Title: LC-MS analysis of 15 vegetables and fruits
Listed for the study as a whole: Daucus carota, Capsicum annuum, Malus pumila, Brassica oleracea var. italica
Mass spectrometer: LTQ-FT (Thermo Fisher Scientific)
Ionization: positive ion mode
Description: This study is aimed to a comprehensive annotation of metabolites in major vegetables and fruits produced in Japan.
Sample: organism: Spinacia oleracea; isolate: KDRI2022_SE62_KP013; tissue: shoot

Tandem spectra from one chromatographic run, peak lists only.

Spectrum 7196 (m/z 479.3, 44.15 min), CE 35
#mass/charge	height
285.2	1.5
303.1	19.1
317.2	2.0
318.2	2.7
319.2	1.8
329.0	1.5
360.4	1.0
371.3	61.3
377.0	1.5
409.5	1.0
426.6	1.8
427.3	10.8
436.1	2.4
443.7	1.8
445.3	100.0
446.1	1.2
462.5	3.9
463.3	28.5
464.2	3.1
465.4	1.6
467.4	1.2
471.0	1.5

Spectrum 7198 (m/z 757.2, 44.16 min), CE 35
#mass/charge	height
331.1	1.4
332.2	11.3
347.1	100.0
389.1	4.5
414.3	1.3
491.2	1.5
509.2	2.8
518.3	1.6
575.3	2.2
576.1	1.7
584.3	1.9
594.3	1.3
738.3	2.0
739.2	3.7

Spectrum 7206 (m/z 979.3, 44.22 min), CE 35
#mass/charge	height
685.8	12.6
793.2	24.4
817.4	25.3
846.1	100.0
876.0	30.7
909.4	46.0
928.2	23.6
947.3	36.6
979.6	8.5

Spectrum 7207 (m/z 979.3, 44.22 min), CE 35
#mass/charge	height
328.1	21.8
340.3	27.7
358.9	18.8
389.3	34.3
479.1	100.0
480.2	38.4
790.6	22.6
839.3	23.8
847.6	20.8
871.7	18.5
890.5	37.6
913.0	47.9
924.8	17.8
935.5	28.1
942.7	28.0
947.4	48.5
948.2	64.1
961.5	27.8
962.2	46.2
964.3	99.1
966.5	33.7
968.4	47.7

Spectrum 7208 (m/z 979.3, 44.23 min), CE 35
#mass/charge	height
481.2	24.4
559.4	17.2
565.4	18.0
576.3	26.1
641.3	24.3
662.5	13.0
763.5	24.1
773.3	30.6
791.8	31.8
805.2	33.5
810.5	14.5
905.5	31.7
915.7	16.7
921.0	24.6
933.7	25.7
938.0	73.4
944.9	18.8
948.0	32.2
949.2	49.7
954.8	45.1
962.0	100.0
963.1	28.1

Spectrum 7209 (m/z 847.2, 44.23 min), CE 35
#mass/charge	height
332.1	31.8
338.9	56.2
345.5	13.0
347.0	100.0
369.1	14.9
389.1	41.8
395.4	18.9
420.3	26.0
491.2	10.0
519.8	25.2
565.4	22.8
580.3	10.8
648.4	14.4
693.4	13.9
708.2	11.7
727.3	23.5
802.5	9.1
811.2	13.2
815.5	10.0
817.5	10.0
829.6	29.8
837.2	38.9

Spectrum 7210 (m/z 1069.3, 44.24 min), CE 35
#mass/charge	height
426.2	28.1
635.2	18.6
875.3	25.9
889.5	61.7
1019.4	100.0
1020.3	25.6
1037.2	16.7

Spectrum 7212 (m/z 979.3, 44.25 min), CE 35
#mass/charge	height
282.2	19.0
326.0	100.0
479.0	78.8
595.5	26.1
622.4	60.5
696.2	17.1
751.8	34.1
776.5	29.8
799.3	55.2
803.3	49.8
825.8	31.6
849.3	59.4
858.4	67.5
947.4	63.1
964.0	54.1
966.3	42.5

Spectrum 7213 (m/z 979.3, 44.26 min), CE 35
#mass/charge	height
339.0	28.3
340.2	25.7
389.3	38.4
390.0	16.9
426.6	14.6
479.1	19.9
480.3	61.4
501.1	19.5
521.4	15.2
689.4	16.1
804.3	17.1
926.3	32.1
930.0	26.5
934.5	20.5
935.7	30.0
936.8	100.0
943.4	19.2
944.9	14.0
947.3	18.0
951.3	20.1
962.2	69.5
966.1	30.7

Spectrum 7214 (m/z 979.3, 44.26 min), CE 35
#mass/charge	height
339.4	14.4
390.1	18.4
683.1	24.3
695.5	27.3
698.4	12.1
718.3	45.8
763.5	31.5
779.5	11.6
802.9	22.6
805.2	11.6
812.8	13.7
822.1	21.3
867.6	13.5
890.6	26.5
911.2	65.8
915.1	13.5
934.7	77.5
947.6	14.9
948.4	100.0
954.8	22.5
963.3	47.3
967.4	30.5

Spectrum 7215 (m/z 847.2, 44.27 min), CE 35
#mass/charge	height
321.1	4.5
332.1	13.2
339.1	49.0
347.2	100.0
389.2	19.1
501.2	5.9
508.9	11.2
628.0	11.4
666.4	5.7
670.2	6.0
683.3	6.4
685.2	11.0
767.1	4.4
787.2	8.1
799.0	10.4
810.4	5.3
811.3	12.7
815.3	16.4
820.7	11.4
822.7	9.3
828.6	8.8
829.4	12.8

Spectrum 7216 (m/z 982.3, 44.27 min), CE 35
#mass/charge	height
558.1	57.5
658.3	19.3
715.8	22.1
806.3	23.4
847.4	25.8
851.2	15.3
932.4	100.0
950.2	41.2
965.4	36.4
966.6	22.2
967.6	43.1
982.5	11.3

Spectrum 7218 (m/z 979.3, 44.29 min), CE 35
#mass/charge	height
465.4	22.7
553.8	24.0
592.8	17.9
608.3	20.2
616.0	19.5
635.2	34.4
728.6	24.6
763.3	100.0
805.2	46.0
818.2	24.2
819.4	21.4
834.2	28.1
838.0	29.1
849.1	41.5
867.6	21.4
897.1	20.2
915.2	43.4
919.6	44.6
937.2	29.7
949.1	35.2
963.4	22.8
965.6	99.4

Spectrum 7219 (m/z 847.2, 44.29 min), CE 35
#mass/charge	height
332.1	19.3
339.1	56.9
347.2	100.0
389.1	22.0
500.9	4.9
509.3	10.7
521.1	5.6
537.3	5.2
630.4	4.5
667.0	6.9
684.3	5.9
685.2	5.9
725.1	4.1
781.8	5.5
803.6	10.8
815.5	7.1
827.9	25.3
829.1	9.2
829.8	5.8
830.4	6.1
835.3	4.1
838.2	6.6

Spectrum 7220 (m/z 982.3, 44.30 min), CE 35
#mass/charge	height
442.0	18.0
671.4	7.1
706.7	9.9
736.2	14.1
764.5	7.7
823.4	13.7
917.4	42.7
945.9	51.3
950.4	27.4
964.2	24.5
965.0	100.0
982.6	35.0

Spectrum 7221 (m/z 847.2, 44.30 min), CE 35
#mass/charge	height
340.1	26.8
347.1	61.8
348.2	42.5
351.3	14.0
371.4	14.3
389.1	21.1
491.4	28.3
596.2	12.9
599.3	18.5
654.1	17.1
681.4	16.0
697.4	14.9
740.2	26.9
803.5	62.4
804.4	41.5
811.4	18.8
815.8	100.0
816.7	23.4
829.5	51.0
830.2	34.8
834.4	80.3
835.5	15.4

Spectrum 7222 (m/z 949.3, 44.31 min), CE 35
#mass/charge	height
329.2	22.7
480.4	15.3
487.2	14.4
550.6	31.7
619.1	47.0
812.0	57.1
868.9	14.4
877.7	18.5
883.2	100.0
899.4	70.7

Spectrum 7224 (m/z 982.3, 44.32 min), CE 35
#mass/charge	height
441.2	16.7
613.1	35.3
644.2	39.0
654.9	30.6
701.5	43.0
775.3	14.2
806.3	42.6
861.2	21.7
949.6	100.0

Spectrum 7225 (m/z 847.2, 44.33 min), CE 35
#mass/charge	height
291.2	29.9
347.2	61.0
348.3	41.6
386.1	41.0
649.6	27.6
670.2	29.1
675.5	52.5
685.3	31.9
691.2	26.3
693.1	38.9
758.3	59.4
782.5	39.1
803.5	89.2
804.4	81.6
810.3	34.1
811.5	56.1
815.4	71.3
816.0	72.4
829.3	41.0
830.2	100.0
831.7	26.8
836.5	72.9

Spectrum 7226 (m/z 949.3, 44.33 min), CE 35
#mass/charge	height
339.0	24.3
359.1	86.6
586.3	33.3
607.4	17.4
689.0	8.5
701.2	16.5
732.9	91.8
781.3	77.2
828.3	39.2
876.5	22.5
881.1	59.9
905.0	100.0
917.3	19.5
930.9	14.5
931.5	50.8
934.0	17.5

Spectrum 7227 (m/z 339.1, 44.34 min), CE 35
#mass/charge	height
145.0	3.4
177.0	100.0
261.0	2.0
291.0	1.0
321.1	37.9

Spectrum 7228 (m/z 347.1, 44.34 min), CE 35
#mass/charge	height
314.1	1.4
315.1	2.2
329.2	2.1
332.1	100.0
333.1	9.1

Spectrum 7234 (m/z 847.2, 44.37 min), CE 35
#mass/charge	height
339.2	26.8
347.1	67.7
348.1	65.8
474.3	25.2
543.4	22.5
592.4	38.4
649.6	27.0
685.2	26.0
686.4	58.1
769.5	24.9
771.5	41.7
798.0	47.1
803.4	85.8
807.9	67.3
810.4	31.9
815.1	59.9
816.3	100.0
823.5	33.6
829.2	36.4
830.2	55.0
836.5	47.4
837.5	22.2

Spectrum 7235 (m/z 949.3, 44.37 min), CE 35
#mass/charge	height
627.5	31.2
750.0	15.2
750.7	20.1
850.5	42.0
877.7	9.5
884.6	15.8
916.7	66.3
921.0	100.0
932.4	28.0

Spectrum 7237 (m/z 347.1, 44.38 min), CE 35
#mass/charge	height
168.9	1.0
314.1	1.3
315.1	1.9
329.2	2.5
332.1	100.0
333.1	11.1

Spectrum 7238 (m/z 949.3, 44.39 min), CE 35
#mass/charge	height
480.3	35.5
516.4	35.5
521.5	50.6
570.1	33.3
618.4	83.5
701.5	100.0
716.2	20.5
763.3	89.4
893.4	85.4
899.4	22.6
918.5	46.1

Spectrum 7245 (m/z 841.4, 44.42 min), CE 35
#mass/charge	height
401.3	2.7
464.4	3.1
490.3	4.4
508.1	2.1
522.2	4.1
603.3	2.5
611.3	4.5
626.2	21.3
629.3	7.4
643.2	8.4
647.2	39.8
652.2	27.8
670.0	4.2
679.2	33.2
684.2	32.1
727.3	2.7
749.3	1.4
765.4	6.3
773.3	2.3
791.2	12.0
809.2	100.0
823.3	3.2

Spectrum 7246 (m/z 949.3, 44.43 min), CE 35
#mass/charge	height
303.2	69.0
608.4	57.3
643.3	81.5
786.9	38.8
821.2	54.0
868.2	72.8
890.7	100.0
921.4	72.8
933.4	60.9

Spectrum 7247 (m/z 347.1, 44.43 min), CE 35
#mass/charge	height
315.1	2.0
329.1	2.1
332.0	100.0
333.1	10.3

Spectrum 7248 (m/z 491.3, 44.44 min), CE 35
#mass/charge	height
224.9	10.6
282.4	13.0
301.2	12.1
310.0	14.5
312.3	36.5
318.1	16.6
345.1	11.5
347.2	10.6
359.2	13.3
371.1	33.6
397.3	10.6
405.3	13.3
413.2	17.1
415.2	33.3
419.5	17.1
427.3	12.9
432.1	19.1
445.2	17.0
447.3	21.6
455.2	52.6
473.3	100.0
474.1	47.7

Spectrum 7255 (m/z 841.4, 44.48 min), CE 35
#mass/charge	height
401.2	2.1
464.2	3.6
490.1	3.5
508.2	1.9
522.3	4.3
603.2	3.5
611.3	2.4
626.2	16.7
629.2	4.4
643.1	3.9
647.2	37.3
652.2	22.2
670.2	6.3
679.2	30.3
684.2	27.9
765.2	1.8
773.3	1.5
791.2	7.4
805.2	3.1
809.2	100.0
823.2	2.3

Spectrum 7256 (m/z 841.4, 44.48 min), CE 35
#mass/charge	height
464.2	5.2
522.2	4.7
523.3	4.7
603.3	5.2
604.3	4.3
626.3	22.8
627.3	15.5
629.2	7.3
647.1	45.0
648.2	40.6
652.2	28.3
653.2	21.7
670.0	7.7
671.1	5.0
679.2	36.3
680.3	30.1
684.2	35.4
685.2	30.9
791.3	10.4
792.3	9.8
809.2	90.4
810.2	100.0

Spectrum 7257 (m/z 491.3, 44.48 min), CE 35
#mass/charge	height
229.2	14.8
337.1	15.3
371.2	26.2
379.0	34.3
397.2	54.6
413.1	18.0
415.3	37.8
442.5	17.8
445.4	35.2
447.4	21.8
448.3	32.4
449.3	13.8
455.2	59.3
458.9	15.2
459.9	30.0
463.2	25.0
473.2	100.0
474.4	45.9
475.5	33.7
476.2	17.2
479.1	13.6
486.2	24.0

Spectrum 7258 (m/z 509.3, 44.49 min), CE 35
#mass/charge	height
177.0	15.0
316.1	7.3
333.1	59.7
334.2	6.3
336.1	24.5
339.2	13.3
347.1	100.0
348.2	22.3
362.8	5.6
394.6	6.3
412.6	7.4
434.4	4.8
443.4	50.1
444.4	4.7
465.4	5.0
467.3	7.7
473.1	12.4
477.1	6.7
481.3	4.9
491.2	35.3
500.6	30.4
501.4	5.1

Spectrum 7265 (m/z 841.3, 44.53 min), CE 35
#mass/charge	height
401.2	2.4
464.3	2.8
490.2	2.7
522.2	4.6
603.2	3.9
611.3	2.1
626.2	16.1
629.1	5.4
643.2	4.2
647.2	37.4
652.3	21.3
661.3	1.2
670.2	5.5
679.1	31.9
684.2	27.4
765.4	2.3
773.1	2.0
791.2	9.0
805.2	2.6
809.2	100.0
823.1	3.0

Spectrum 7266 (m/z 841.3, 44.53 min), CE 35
#mass/charge	height
464.3	3.6
490.2	3.2
522.2	5.0
603.2	4.3
626.2	18.1
627.3	4.8
629.2	5.7
643.2	5.3
647.2	43.2
648.3	11.4
652.2	25.0
653.2	5.7
670.1	8.3
679.2	34.7
680.3	8.7
684.2	35.8
685.3	6.5
791.2	8.1
792.3	2.3
805.2	3.1
809.3	100.0
810.2	24.3

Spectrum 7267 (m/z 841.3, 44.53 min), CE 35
#mass/charge	height
465.3	3.6
604.3	4.5
627.3	10.6
628.2	17.4
631.2	6.1
647.2	7.3
648.2	16.0
649.2	44.0
652.2	4.2
653.2	15.7
654.2	24.7
672.0	9.5
679.2	4.8
680.2	10.5
681.2	30.8
684.4	4.3
685.2	11.9
686.2	29.6
793.3	13.4
809.2	4.1
810.4	25.0
811.3	100.0

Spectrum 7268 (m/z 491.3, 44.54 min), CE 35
#mass/charge	height
285.5	19.0
301.2	35.5
303.3	12.7
324.8	13.8
329.2	12.7
338.2	50.9
356.2	14.4
371.5	14.9
379.3	13.9
397.3	32.8
414.2	13.6
415.3	31.6
427.3	11.6
433.3	15.6
437.4	17.6
447.3	52.5
455.2	23.7
463.2	38.0
473.2	100.0
474.4	13.4
475.1	10.7
481.7	11.0

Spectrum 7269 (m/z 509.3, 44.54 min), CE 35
#mass/charge	height
177.0	19.3
325.2	9.7
333.1	100.0
334.1	13.8
336.1	17.6
338.9	10.0
340.3	12.6
344.1	8.6
347.2	93.7
348.1	8.8
415.2	15.5
435.8	9.0
443.3	53.3
444.3	15.9
455.3	13.4
467.4	18.6
473.5	57.2
477.3	8.2
478.3	12.5
491.1	52.3
492.2	15.5
500.2	26.3

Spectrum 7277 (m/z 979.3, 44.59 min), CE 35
#mass/charge	height
453.9	13.3
462.2	48.4
479.3	27.9
503.2	16.2
511.0	40.3
641.3	28.4
662.5	18.6
678.7	25.9
710.3	76.0
759.5	42.4
762.5	19.3
777.1	21.1
778.3	19.1
817.2	28.8
841.1	36.2
858.3	18.2
911.5	100.0
925.4	27.9
947.3	48.6
948.8	76.7
960.2	67.4
961.3	66.1

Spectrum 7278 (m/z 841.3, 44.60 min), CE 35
#mass/charge	height
464.2	4.2
490.1	3.6
522.1	5.0
603.2	4.5
626.2	18.6
627.3	6.9
629.2	3.9
643.2	3.8
647.2	39.6
648.4	15.2
652.2	24.2
653.3	9.7
670.1	7.4
671.1	2.7
679.2	36.6
680.2	11.3
684.2	37.2
685.2	12.8
791.2	7.6
792.2	3.9
809.2	100.0
810.3	39.4

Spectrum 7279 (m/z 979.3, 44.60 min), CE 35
#mass/charge	height
339.0	24.7
436.3	17.5
581.9	24.7
643.3	22.6
669.2	36.6
714.4	20.6
823.5	36.5
852.3	19.9
863.3	22.9
866.5	28.2
904.7	100.0
911.4	24.1
920.4	22.5
931.4	16.1
934.0	44.4
938.9	58.0
943.6	26.9
947.5	67.4
948.4	27.7
960.0	67.6
961.6	16.6
964.5	27.6

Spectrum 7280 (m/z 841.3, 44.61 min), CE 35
#mass/charge	height
466.3	3.8
523.2	4.4
627.3	11.1
628.3	14.8
645.2	4.0
647.3	7.8
648.3	20.0
649.2	33.9
652.2	4.0
653.2	13.1
654.2	22.5
671.1	3.8
672.1	6.2
679.2	4.6
680.2	14.7
681.2	26.8
684.1	4.9
685.2	11.7
686.1	31.1
793.3	11.8
810.3	21.0
811.2	100.0

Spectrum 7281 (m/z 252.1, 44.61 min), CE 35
#mass/charge	height
206.0	96.7
233.9	100.0

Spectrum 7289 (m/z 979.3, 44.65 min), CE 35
#mass/charge	height
491.5	13.9
533.8	61.5
641.4	24.5
647.4	39.3
663.9	28.5
696.5	12.2
706.1	43.5
799.5	12.2
812.0	15.5
826.7	52.1
831.6	42.7
836.2	21.3
844.5	91.1
849.4	52.6
903.8	27.9
909.6	21.3
935.5	19.9
947.2	29.7
961.5	100.0
962.2	13.0
967.4	75.6
979.3	22.3

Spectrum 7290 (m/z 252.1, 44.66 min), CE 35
#mass/charge	height
206.0	98.6
233.9	100.0

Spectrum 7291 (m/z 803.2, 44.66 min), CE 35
#mass/charge	height
233.0	15.2
267.3	14.6
383.2	25.0
401.7	18.4
446.4	23.5
464.4	50.9
535.5	26.9
613.4	37.6
622.4	35.1
627.4	38.1
638.5	35.6
640.4	13.4
641.3	33.5
656.3	16.6
667.5	17.1
738.5	22.2
769.1	26.6
770.8	100.0
771.6	14.5
776.1	15.9
785.5	55.6
786.8	36.1

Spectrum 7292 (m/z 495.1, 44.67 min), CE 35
#mass/charge	height
333.0	100.0
451.3	4.0
477.2	1.5

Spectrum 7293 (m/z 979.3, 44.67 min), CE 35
#mass/charge	height
522.6	56.5
563.2	20.3
595.2	22.8
614.2	19.6
636.4	63.2
698.3	24.5
758.1	28.0
779.5	35.7
804.3	59.6
817.4	40.4
849.5	22.4
852.2	100.0
871.0	69.0
908.1	57.4
911.8	39.2
918.7	23.1
921.7	54.4
939.0	58.2
947.9	28.7
955.3	48.3
961.4	31.3
966.7	41.4

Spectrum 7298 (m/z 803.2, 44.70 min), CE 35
#mass/charge	height
338.5	23.0
432.1	23.6
502.1	62.7
505.3	19.0
544.6	19.0
574.5	9.9
609.3	10.8
615.0	30.8
619.3	51.0
620.2	18.1
627.4	33.9
681.2	12.6
688.1	100.0
719.6	24.0
760.9	12.6
771.1	47.7
773.2	15.3
775.3	9.9
785.4	38.9

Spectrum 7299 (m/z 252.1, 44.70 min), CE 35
#mass/charge	height
206.1	92.1
233.9	100.0

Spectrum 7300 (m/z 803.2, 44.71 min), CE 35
#mass/charge	height
339.4	34.0
432.4	17.6
513.6	18.9
560.4	28.3
588.1	28.1
628.3	27.0
636.3	20.7
662.3	20.1
671.1	18.3
680.4	63.8
690.7	44.3
701.6	30.1
714.5	28.9
716.5	18.9
717.4	62.5
722.5	26.0
771.7	42.6
772.5	100.0
775.2	26.0
781.1	29.7
785.5	54.1
786.2	34.0

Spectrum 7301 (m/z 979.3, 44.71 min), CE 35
#mass/charge	height
411.5	22.4
466.9	20.7
514.6	4.6
575.4	10.0
742.2	22.9
793.3	18.7
802.4	13.8
850.2	27.5
865.6	87.2
936.3	100.0
946.2	16.8
956.4	9.9
961.5	9.2

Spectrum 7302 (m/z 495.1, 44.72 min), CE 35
#mass/charge	height
333.1	100.0
451.2	1.1

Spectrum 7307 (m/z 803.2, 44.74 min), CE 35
#mass/charge	height
233.2	8.7
309.4	60.7
332.0	8.6
333.2	16.4
383.2	33.0
495.8	23.5
518.3	32.8
544.9	7.1
553.1	11.7
555.4	27.4
591.0	8.6
627.2	21.9
645.3	8.0
706.1	14.8
711.6	14.8
727.1	43.6
758.4	10.1
771.5	11.7
784.5	100.0
785.4	35.2

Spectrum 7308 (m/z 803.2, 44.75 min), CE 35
#mass/charge	height
309.1	100.0
310.1	36.4
318.1	18.5
333.1	78.7
334.1	90.2
344.4	27.4
358.4	51.0
461.2	21.8
478.0	19.3
499.1	17.5
598.2	17.9
606.3	13.4
638.1	13.3
650.6	21.4
671.8	28.7
683.4	15.4
705.0	14.8
771.3	46.7
772.3	15.3
783.1	15.0
785.4	32.4
786.6	28.4

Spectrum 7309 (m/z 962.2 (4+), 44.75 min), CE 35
#mass/charge	height
901.5	31.4
905.0	22.4
921.5	22.0
925.8	33.4
930.1	22.0
933.6	42.5
938.0	33.3
942.0	43.9
944.3	24.1
946.2	22.7
946.8	99.8
949.1	100.0
950.8	26.7
1196.0	25.3
1201.5	21.9
1221.8	22.5
1228.1	34.1
1234.0	53.3
1234.6	30.6
1239.4	40.8
1244.7	25.7
1245.4	45.4

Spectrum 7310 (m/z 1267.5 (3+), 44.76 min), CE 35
#mass/charge	height
999.7	28.0
1053.5	33.3
1091.4	24.7
1106.7	25.9
1166.8	26.5
1172.2	27.1
1188.1	32.2
1190.1	50.8
1193.4	42.8
1201.9	28.6
1214.6	39.6
1222.8	31.4
1223.6	27.7
1229.4	100.0
1234.5	42.2
1235.2	35.8
1236.6	29.3
1241.6	38.8
1242.7	27.2
1249.9	28.7
1250.9	35.6
1366.2	25.6

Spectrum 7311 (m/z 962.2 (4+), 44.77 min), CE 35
#mass/charge	height
901.7	17.0
921.4	14.2
925.3	16.5
926.1	20.1
934.0	21.2
937.3	15.1
942.1	15.8
944.3	13.5
945.2	23.4
946.7	55.0
949.2	100.0
951.1	29.9
1116.2	15.7
1201.6	16.8
1222.5	23.2
1227.8	17.2
1228.7	19.3
1233.9	31.8
1234.6	27.7
1239.2	20.2
1245.0	19.2
1245.6	27.8

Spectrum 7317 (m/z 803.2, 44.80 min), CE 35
#mass/charge	height
291.1	11.7
292.0	10.0
309.1	43.8
310.1	28.1
318.1	28.0
333.1	100.0
334.2	73.5
358.2	22.8
376.1	6.4
495.2	14.9
496.2	29.6
555.2	11.6
618.5	6.4
642.0	14.1
657.4	19.9
690.3	13.6
760.5	21.4
769.6	10.8
771.4	9.6
772.3	12.5
778.7	9.4
786.4	14.7
